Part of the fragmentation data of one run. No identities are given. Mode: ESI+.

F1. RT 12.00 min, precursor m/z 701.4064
269.1885; 31
297.1857; 978
298.1884; 203
299.1958; 20
315.1949; 581
316.1982; 132
317.2036; 26
333.2053; 44
351.2167; 1000
352.2204; 177
353.2269; 23

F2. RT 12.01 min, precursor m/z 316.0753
168.0054; 38
300.0624; 1000
301.0656; 160
302.0684; 25

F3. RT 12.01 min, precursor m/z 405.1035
149.0692; 115
185.1641; 185
229.1771; 124
311.0457; 117
316.0817; 174
341.0653; 174
344.0898; 147
347.0711; 210
355.1060; 120
357.0620; 246
357.1269; 124
371.0750; 142
372.0825; 472
372.1251; 406
373.0933; 246
375.0732; 745
376.0698; 153
389.0833; 467
390.0976; 1000
391.1021; 415
403.2760; 140

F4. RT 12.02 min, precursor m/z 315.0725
168.0052; 41
300.0629; 1000
301.0660; 169
302.0675; 21

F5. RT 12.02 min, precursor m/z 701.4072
269.1890; 32
297.1840; 1000
298.1888; 204
315.1950; 551
316.1980; 108
317.2076; 24
333.2045; 37
351.2165; 931
352.2194; 222
353.2234; 29

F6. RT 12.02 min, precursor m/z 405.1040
285.2133; 51
312.0783; 77
316.0922; 69
326.0633; 48
327.1776; 49
329.0738; 55
341.0525; 87
343.1475; 51
344.0815; 74
345.0511; 51
345.0947; 88
347.0713; 302
348.0903; 45
357.0536; 163
359.0555; 46
360.0246; 54
372.0796; 241
373.0848; 215
374.0829; 47
375.0686; 612
376.0748; 108
389.0841; 411
390.0933; 1000
391.0910; 369

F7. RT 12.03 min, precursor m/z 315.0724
168.0042; 39
300.0628; 1000
301.0665; 156

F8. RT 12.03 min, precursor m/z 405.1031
107.0504; 36
154.1032; 41
182.0732; 35
254.0685; 48
266.2969; 35
313.0759; 41
316.0900; 72
329.0608; 77
341.0771; 103
344.0875; 119
345.0569; 65
345.1216; 46
346.0549; 48
347.0811; 232
357.0633; 201
359.0732; 48
360.0330; 35
360.0857; 70
361.0887; 48
372.0865; 582
373.0889; 139
374.1390; 37
375.0694; 646
376.0740; 143
389.0885; 542
390.0905; 1000
390.2007; 153
391.0949; 340

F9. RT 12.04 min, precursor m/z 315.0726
168.0059; 36
300.0625; 1000
301.0666; 161

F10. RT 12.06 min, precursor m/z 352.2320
81.0695; 282
95.0842; 136
145.0998; 238
169.1002; 211
171.1178; 547
175.1065; 110
183.1167; 127
187.1116; 578
188.1151; 130
189.0876; 112
195.1184; 356
197.1290; 154
199.1119; 699
209.1315; 178
217.1219; 527
241.1214; 215
241.1946; 144
251.1797; 543
252.1782; 128
253.1871; 139
269.1913; 526
270.1907; 127
279.1711; 414
287.2020; 109
297.1839; 1000
298.1867; 280
299.2005; 162
315.1951; 164

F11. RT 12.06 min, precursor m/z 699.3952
217.1224; 20
269.1904; 20
297.1840; 1000
298.1880; 124
315.1978; 476
316.1964; 61
317.2149; 28
333.2094; 33
351.2159; 892
352.2209; 138

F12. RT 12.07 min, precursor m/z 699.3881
251.1775; 21
269.1856; 28
295.1707; 50
297.1838; 984
298.1854; 135
299.1937; 25
313.1810; 28
315.1933; 651
316.2022; 104
317.2135; 34
333.2064; 29
351.2167; 1000
352.2209; 144

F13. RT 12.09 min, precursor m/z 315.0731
168.0059; 36
300.0629; 1000
301.0659; 151

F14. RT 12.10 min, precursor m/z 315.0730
168.0063; 35
300.0629; 1000
301.0661; 166

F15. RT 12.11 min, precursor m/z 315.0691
168.0056; 37
300.0626; 1000
301.0665; 154

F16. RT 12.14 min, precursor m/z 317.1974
81.0698; 34
91.0554; 32
95.0839; 20
105.0725; 23
109.1040; 26
131.0828; 47
133.0643; 41
135.0478; 24
143.0876; 27
145.1001; 68
147.1161; 26
157.1001; 24
159.1146; 22
168.0068; 84
173.0940; 21
185.1274; 25
271.2016; 22
300.0638; 1000
301.0658; 929
302.0688; 153
315.0865; 423
315.1941; 21

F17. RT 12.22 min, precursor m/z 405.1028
183.0269; 26
220.0771; 22
315.0407; 31
329.0701; 32
341.0646; 87
342.0649; 28
343.0442; 67
344.0863; 156
345.0848; 21
347.0758; 344
348.0875; 41
357.0591; 86
358.0639; 28
359.0740; 198
360.0771; 58
361.0833; 42
362.1007; 21
372.0846; 442
373.0927; 123
374.0948; 30
375.0708; 1000
376.0790; 189
377.0750; 28
389.0840; 203
390.0929; 896
390.2344; 27
391.0966; 213
392.0951; 29

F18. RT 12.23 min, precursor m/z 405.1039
329.0651; 53
341.0634; 81
343.0402; 56
344.0905; 88
347.0746; 314
348.0783; 51
357.0615; 87
358.0650; 24
359.0758; 187
360.0811; 64
361.0906; 43
372.0841; 440
373.0886; 106
375.0704; 1000
376.0769; 199
377.0746; 37
389.0876; 205
390.0938; 908
391.0983; 160
392.1000; 31

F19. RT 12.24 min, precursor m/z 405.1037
329.0665; 45
331.0722; 21
341.0634; 69
343.0482; 45
344.0888; 104
345.0959; 29
347.0766; 294
348.0797; 52
357.0630; 73
358.0674; 27
359.0766; 186
360.0777; 52
361.0901; 33
372.0836; 475
373.0904; 100
375.0709; 1000
376.0739; 213
377.0754; 28
389.0854; 178
390.0934; 865
391.0959; 178
392.0988; 31

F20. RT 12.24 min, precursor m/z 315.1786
81.0679; 21
91.0544; 25
145.1008; 27
168.0072; 53
185.1250; 26
195.1104; 29
199.1639; 20
269.1883; 26
285.0450; 21
300.0627; 1000
301.0668; 173
302.0735; 33

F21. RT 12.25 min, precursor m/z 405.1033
313.0644; 23
329.0663; 49
341.0635; 84
343.0456; 43
344.0877; 128
345.0911; 45
347.0777; 326
348.0822; 63
357.0620; 78
358.0609; 30
359.0767; 180
360.0837; 66
361.0870; 38
371.0760; 22
372.0835; 528
373.0848; 120
375.0715; 1000
376.0747; 208
377.0740; 31
389.0876; 236
390.0934; 876
391.0958; 217
392.0989; 25

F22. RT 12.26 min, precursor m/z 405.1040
329.0646; 42
341.0674; 58
343.0487; 46
344.0904; 100
345.0947; 29
347.0765; 295
348.0822; 61
357.0582; 63
359.0779; 141
360.0765; 68
361.0869; 35
372.0835; 443
373.0867; 106
375.0707; 1000
376.0750; 172
377.0731; 31
389.0867; 200
390.0947; 824
391.0976; 165
392.1046; 21

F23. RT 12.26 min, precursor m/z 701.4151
217.1489; 59
269.1873; 117
297.1845; 969
298.1848; 225
315.1959; 1000
316.1999; 237
317.2144; 51
331.1933; 66
333.2045; 115
351.2166; 839
352.2271; 220
353.2542; 47
386.6602; 46

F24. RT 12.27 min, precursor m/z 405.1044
313.0711; 24
329.0633; 42
341.0658; 67
342.0659; 24
343.0486; 47
344.0879; 123
345.0904; 28
347.0761; 304
348.0742; 46
357.0600; 92
359.0766; 173
360.0818; 58
361.0874; 30
372.0840; 492
373.0902; 91
375.0711; 1000
376.0752; 210
377.0774; 32
389.0858; 187
390.0957; 834
391.0969; 186
392.0977; 25

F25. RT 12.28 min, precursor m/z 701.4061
117.0766; 34
180.1240; 35
215.1008; 38
254.1987; 38
269.1910; 71
270.1857; 36
279.1691; 47
287.2229; 38
297.1853; 1000
298.1910; 218
299.1869; 56
315.1953; 817
316.1969; 278
316.3802; 42
317.2166; 39
331.2713; 34
333.2036; 121
351.2166; 614
352.2228; 218
352.3088; 75
353.2174; 41

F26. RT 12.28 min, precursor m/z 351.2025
81.0708; 355
145.0994; 281
155.0847; 139
157.1026; 316
159.1170; 119
169.0997; 327
171.1178; 329
172.1215; 132
187.1119; 1000
189.0917; 272
191.1050; 124
195.1169; 520
197.1433; 126
199.1105; 500
200.1175; 129
209.1326; 237
215.1077; 194
217.1228; 146
241.1149; 218
251.1764; 771
252.1866; 232
253.1967; 180
269.1918; 578
270.1841; 153
279.1750; 329
297.1842; 994
298.1922; 250
315.1909; 310

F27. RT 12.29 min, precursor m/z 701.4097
215.1096; 37
252.2030; 33
253.2381; 32
269.1916; 52
277.1071; 38
287.1994; 40
297.1847; 1000
298.1859; 265
299.1942; 47
315.1933; 919
315.3448; 31
316.1983; 232
317.2025; 46
333.2061; 62
333.2541; 31
335.2128; 41
351.2191; 524
351.3432; 29
352.2219; 155
353.2291; 48
469.7795; 49

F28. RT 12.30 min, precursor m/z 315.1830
81.0716; 33
91.0569; 33
93.0713; 35
95.0911; 45
109.0944; 33
123.0748; 35
125.0957; 48
131.0905; 53
143.0859; 46
145.1003; 73
157.1028; 61
168.0048; 63
169.1042; 42
171.1159; 121
187.1102; 63
189.1071; 37
195.1198; 49
196.1239; 41
199.1099; 72
200.1181; 38
217.1224; 44
252.1806; 50
253.1994; 44
269.1944; 35
279.1718; 40
297.1795; 131
300.0637; 1000
301.0683; 182

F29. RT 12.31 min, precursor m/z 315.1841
93.0670; 41
95.0869; 38
107.0864; 46
117.0715; 42
119.0827; 44
121.1029; 54
129.0729; 34
145.1035; 104
157.1107; 32
161.1626; 33
168.0065; 32
169.1012; 35
171.1154; 43
183.1155; 58
185.1289; 50
187.1177; 43
189.0975; 34
195.1226; 52
197.1331; 40
199.0861; 34
251.1848; 81
253.2029; 41
269.1901; 54
271.2026; 55
297.1856; 71
299.1996; 70
300.0631; 1000
301.0623; 284

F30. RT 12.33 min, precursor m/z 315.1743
91.0544; 35
93.0698; 50
95.0841; 51
105.0665; 103
107.1016; 38
109.1051; 67
129.0711; 52
133.1015; 43
145.0985; 70
159.1121; 50
161.0608; 49
168.0071; 39
169.0966; 45
171.1156; 85
183.1085; 43
185.1325; 41
187.1084; 41
189.0934; 64
195.1164; 61
201.1642; 56
241.1202; 46
251.1874; 35
269.1872; 66
279.1744; 56
297.1792; 73
299.2248; 54
300.0637; 1000
301.0643; 221

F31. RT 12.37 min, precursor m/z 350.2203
81.0737; 78
117.0696; 117
143.0847; 95
145.1007; 215
147.1135; 96
171.0783; 115
171.1177; 102
172.0759; 70
173.0926; 96
185.1407; 127
187.1071; 163
188.1171; 83
189.0913; 1000
190.0966; 157
195.1144; 153
199.1170; 93
217.1335; 79
241.1236; 93
251.1788; 231
257.2175; 67
267.1714; 75
269.1865; 198
271.2036; 92
279.1769; 105
287.2036; 97
297.1955; 168
315.1880; 119
317.2219; 88

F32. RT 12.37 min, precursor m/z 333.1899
67.0540; 76
81.0746; 100
91.0579; 121
105.0673; 83
109.1101; 77
117.0692; 91
129.0721; 78
145.0997; 666
146.1077; 94
161.1292; 100
169.0981; 90
171.0818; 287
173.1021; 147
177.1177; 84
183.1175; 92
185.1304; 104
189.0904; 1000
190.0900; 190
197.1299; 136
199.1477; 91
201.1255; 102
215.1381; 75
217.1289; 102
241.1498; 98
243.1404; 95
251.2073; 77
297.1779; 100
301.1809; 114

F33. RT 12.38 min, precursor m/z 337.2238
81.0693; 424
95.0856; 328
105.0701; 304
107.0858; 335
109.1003; 311
117.0683; 321
131.0866; 497
143.0848; 277
145.1010; 638
159.1164; 410
171.1167; 713
173.1315; 418
175.0750; 264
185.1326; 523
189.0905; 394
191.1063; 327
199.1463; 626
201.1278; 518
217.1237; 896
227.1432; 392
231.1384; 616
245.1559; 297
255.2098; 875
265.1955; 450
273.2204; 313
283.2050; 1000
284.2103; 292
301.2128; 679

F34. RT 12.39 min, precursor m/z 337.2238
81.0689; 454
85.0642; 248
95.0855; 315
105.0698; 311
107.0853; 287
109.1023; 327
117.0689; 258
131.0852; 504
143.0856; 267
145.1008; 686
159.1167; 343
171.1166; 705
173.1311; 451
175.0765; 243
185.1311; 673
189.0927; 460
191.1058; 268
199.1458; 604
201.1277; 515
213.1585; 249
217.1224; 934
227.1453; 308
231.1386; 607
255.2109; 929
265.1956; 357
283.2042; 1000
284.2049; 296
301.2147; 699

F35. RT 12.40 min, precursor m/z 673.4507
191.1070; 28
217.1220; 32
231.1398; 50
245.1530; 30
255.2113; 113
256.2113; 21
283.2055; 272
284.2086; 65
301.2159; 1000
302.2197; 206
303.2203; 22
337.2370; 774
338.2404; 163

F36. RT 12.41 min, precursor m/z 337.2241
81.0694; 564
85.0652; 283
93.0696; 245
95.0854; 407
105.0698; 299
107.0860; 276
109.1015; 312
117.0700; 225
131.0857; 478
143.0856; 294
145.1015; 683
159.1165; 266
171.1166; 479
173.1319; 338
175.0754; 285
185.1326; 667
189.0911; 385
191.1078; 224
199.1480; 416
201.1280; 373
217.1225; 815
227.1427; 327
231.1394; 597
245.1544; 236
255.2120; 890
265.1950; 475
283.2053; 1000
301.2162; 707

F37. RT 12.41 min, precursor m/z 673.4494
191.1065; 27
217.1228; 34
231.1383; 51
245.1532; 30
255.2110; 102
273.2221; 24
283.2059; 258
284.2085; 58
301.2163; 1000
302.2197; 192
337.2373; 779
338.2401; 174

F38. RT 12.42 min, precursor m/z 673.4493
191.1069; 22
217.1222; 34
231.1375; 50
245.1548; 24
255.2099; 108
256.2142; 23
283.2055; 269
284.2075; 54
301.2156; 1000
302.2193; 207
337.2371; 777
338.2409; 172

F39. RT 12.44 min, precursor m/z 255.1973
69.0682; 127
79.0530; 154
81.0688; 186
91.0546; 83
95.0871; 136
105.0697; 254
107.0799; 92
109.1093; 120
115.0593; 77
117.0690; 92
119.0867; 99
121.1018; 135
129.0712; 283
131.0848; 208
133.1060; 168
142.0730; 110
143.0886; 475
144.0900; 85
145.0999; 456
147.1171; 224
157.1005; 455
159.1160; 320
171.1187; 1000
172.1196; 246
173.1322; 230
185.1319; 505
199.1499; 306
213.1622; 170

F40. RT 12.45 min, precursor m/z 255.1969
67.0552; 90
81.0716; 161
91.0523; 139
93.0727; 173
95.0853; 156
105.0704; 171
107.0872; 130
115.0576; 79
117.0700; 212
119.0862; 164
121.0999; 166
129.0705; 369
131.0837; 148
133.1037; 145
142.0810; 78
143.0848; 601
145.1027; 301
146.1048; 86
147.1116; 208
157.1019; 292
159.1136; 179
171.1184; 1000
172.1230; 143
173.1287; 213
185.1328; 352
186.1375; 137
199.1504; 318
213.1622; 139

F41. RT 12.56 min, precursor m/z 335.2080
81.0696; 508
85.0640; 238
93.0702; 231
95.0855; 371
105.0700; 243
109.1011; 326
117.0698; 229
131.0864; 334
143.0859; 253
145.1011; 626
159.1154; 319
171.1169; 513
173.1320; 374
175.0743; 243
185.1323; 562
189.0906; 324
191.1065; 257
199.1496; 418
201.1276; 422
217.1234; 725
227.1431; 316
231.1374; 527
245.1546; 230
255.2109; 917
265.1952; 330
273.2231; 231
283.2060; 1000
301.2165; 633

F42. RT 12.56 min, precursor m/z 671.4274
191.1077; 23
217.1219; 32
231.1381; 46
245.1530; 33
255.2112; 106
283.2056; 275
284.2089; 29
301.2162; 1000
302.2192; 110
337.2371; 807
338.2408; 84

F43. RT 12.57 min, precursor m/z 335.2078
81.0690; 663
85.0644; 250
93.0699; 260
95.0852; 486
105.0700; 280
109.1014; 364
117.0688; 227
131.0851; 434
133.1004; 222
143.0855; 288
145.1013; 646
159.1173; 250
171.1170; 632
173.1321; 369
185.1324; 695
189.0906; 364
191.1069; 265
199.1477; 448
201.1270; 427
213.1269; 250
217.1213; 808
227.1437; 409
231.1382; 578
255.2104; 929
265.1960; 424
273.2210; 222
283.2060; 1000
301.2153; 784

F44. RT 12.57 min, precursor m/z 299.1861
67.0546; 356
69.0690; 325
81.0697; 905
91.0548; 635
93.0698; 536
95.0865; 662
105.0713; 552
107.0861; 351
117.0699; 723
129.0706; 427
131.0863; 649
143.0847; 545
145.1014; 902
157.1006; 327
171.1156; 698
173.1332; 563
175.0744; 364
185.1326; 680
191.1055; 369
199.1113; 327
199.1483; 618
201.1285; 324
217.1234; 923
227.1419; 469
231.1389; 363
255.2112; 992
265.1964; 323
283.2055; 1000

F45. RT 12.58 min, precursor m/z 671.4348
191.1082; 23
217.1233; 33
231.1381; 48
245.1540; 31
255.2108; 105
283.2057; 277
284.2082; 32
301.2162; 1000
302.2187; 117
337.2375; 801
338.2407; 87

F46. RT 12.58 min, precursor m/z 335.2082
81.0697; 501
85.0636; 240
93.0704; 256
95.0856; 402
105.0704; 270
107.0854; 267
109.1006; 376
117.0696; 268
131.0857; 411
143.0850; 242
145.1011; 631
159.1160; 300
171.1162; 650
173.1335; 342
175.0757; 210
185.1329; 733
189.0910; 330
199.1473; 479
201.1283; 484
217.1218; 860
227.1427; 378
231.1384; 601
245.1519; 224
255.2108; 967
265.1940; 388
273.2206; 211
283.2051; 1000
301.2159; 671

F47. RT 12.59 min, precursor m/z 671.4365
191.1068; 25
217.1230; 34
231.1386; 46
245.1529; 32
255.2108; 118
273.2210; 21
283.2055; 281
284.2096; 25
301.2163; 1000
302.2198; 113
337.2377; 789
338.2393; 87

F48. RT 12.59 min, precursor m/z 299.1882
81.0690; 787
91.0552; 367
93.0685; 465
95.0852; 540
105.0707; 444
107.0866; 257
109.1013; 306
117.0709; 473
119.0864; 221
129.0691; 427
131.0853; 644
143.0841; 557
145.1007; 830
159.1147; 354
171.1176; 659
173.1323; 512
175.0752; 223
185.1323; 672
189.0921; 335
199.1107; 236
199.1485; 495
201.1272; 295
217.1209; 917
227.1427; 389
231.1364; 284
255.2087; 1000
265.1963; 297
283.2032; 923

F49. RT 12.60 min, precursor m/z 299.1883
81.0691; 878
91.0555; 412
93.0692; 548
95.0857; 605
105.0702; 508
107.0854; 387
109.1015; 406
117.0704; 603
119.0859; 291
129.0709; 400
131.0875; 650
143.0845; 677
145.1012; 1000
149.0596; 294
157.0999; 378
159.1165; 411
171.1172; 814
173.1318; 553
185.1325; 763
199.1479; 595
201.1280; 511
213.1277; 328
217.1211; 983
227.1422; 498
231.1398; 355
255.2101; 808
265.1938; 297
283.2040; 913

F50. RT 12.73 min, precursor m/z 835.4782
147.0452; 726
148.0475; 125
164.8083; 58
177.2146; 54
185.1538; 47
299.2019; 426
300.1990; 76
301.1924; 65
317.2136; 243
317.2548; 88
318.2029; 60
318.2424; 47
335.1999; 47
337.2391; 80
445.2358; 228
445.2918; 110
446.2751; 54
463.2468; 141
464.2460; 43
464.3112; 67
465.2315; 46
481.2710; 146
482.2540; 79
499.2694; 1000
500.2667; 299
501.2800; 61
501.3583; 54

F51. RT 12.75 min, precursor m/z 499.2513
91.0512; 22
119.0477; 73
147.0441; 1000
147.1462; 22
148.0460; 129
165.0537; 51
171.1187; 41
183.1104; 24
197.1259; 20
215.1073; 32
253.1961; 58
271.2078; 27
281.1916; 38
299.2019; 117
300.2047; 41
317.2088; 33

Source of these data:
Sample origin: Eremophila georgei
Instrument: micrOTOF-Q II
Material: leaf extract
Phylogenetic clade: h12
Setting: eremean
Title: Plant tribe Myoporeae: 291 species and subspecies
